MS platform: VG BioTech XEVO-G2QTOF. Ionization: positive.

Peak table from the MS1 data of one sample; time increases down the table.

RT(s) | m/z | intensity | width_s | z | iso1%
109 | 132.050 | 3.8e2 | 1 | - | -
109 | 286.944 | 3.0e2 | 1 | - | -
109 | 198.042 | 2.9e2 | 2 | - | -
109 | 136.076 | 5.3e2 | 6 | - | -
109 | 188.949 | 4.4e2 | 1 | - | -
109 | 263.096 | 3.3e2 | 1 | - | -
109 | 285.953 | 2.9e2 | 1 | - | -
109 | 308.091 | 4.3e2 | 2 | - | -
109 | 215.013 | 3.8e2 | 1 | - | -
109 | 286.947 | 3.4e2 | 1 | - | -
109 | 256.966 | 6.5e2 | 1 | - | -
109 | 213.960 | 3.7e2 | 1 | - | -
110 | 233.947 | 6.3e2 | 6 | - | -
110 | 327.971 | 4.1e2 | 1 | - | -
110 | 215.934 | 3.0e2 | 1 | - | -
111 | 113.964 | 4.3e2 | 2 | - | -
111 | 188.945 | 3.4e2 | 1 | - | -
111 | 135.944 | 3.3e2 | 0 | - | -
111 | 188.948 | 3.4e2 | 1 | - | -
111 | 211.971 | 5.3e2 | 1 | - | -
111 | 141.958 | 4.6e2 | 3 | - | -
112 | 228.963 | 4.3e2 | 1 | - | -
112 | 98.062 | 3.9e2 | 1 | - | -
112 | 129.060 | 7.4e2 | 1 | - | -
112 | 133.013 | 3.1e2 | 1 | - | -
112 | 117.038 | 2.9e2 | 1 | - | -
113 | 928.012 | 6.0e2 | 0 | 1 | 30
113 | 178.037 | 4.2e2 | 1 | - | -
113 | 491.976 | 3.8e2 | 1 | - | -
113 | 396.057 | 3.5e2 | 3 | - | -
113 | 87.028 | 5.0e2 | 1 | - | -
113 | 98.060 | 4.3e2 | 2 | - | -
113 | 87.026 | 5.7e2 | 1 | - | -
113 | 396.051 | 5.1e2 | 1 | - | -
113 | 211.062 | 5.0e2 | 1 | - | -
113 | 797.137 | 3.7e2 | 2 | - | -
113 | 114.056 | 3.1e2 | 0 | - | -
113 | 229.155 | 7.0e2 | 1 | - | -
113 | 438.053 | 3.6e2 | 3 | - | -
113 | 124.040 | 4.5e2 | 2 | - | -
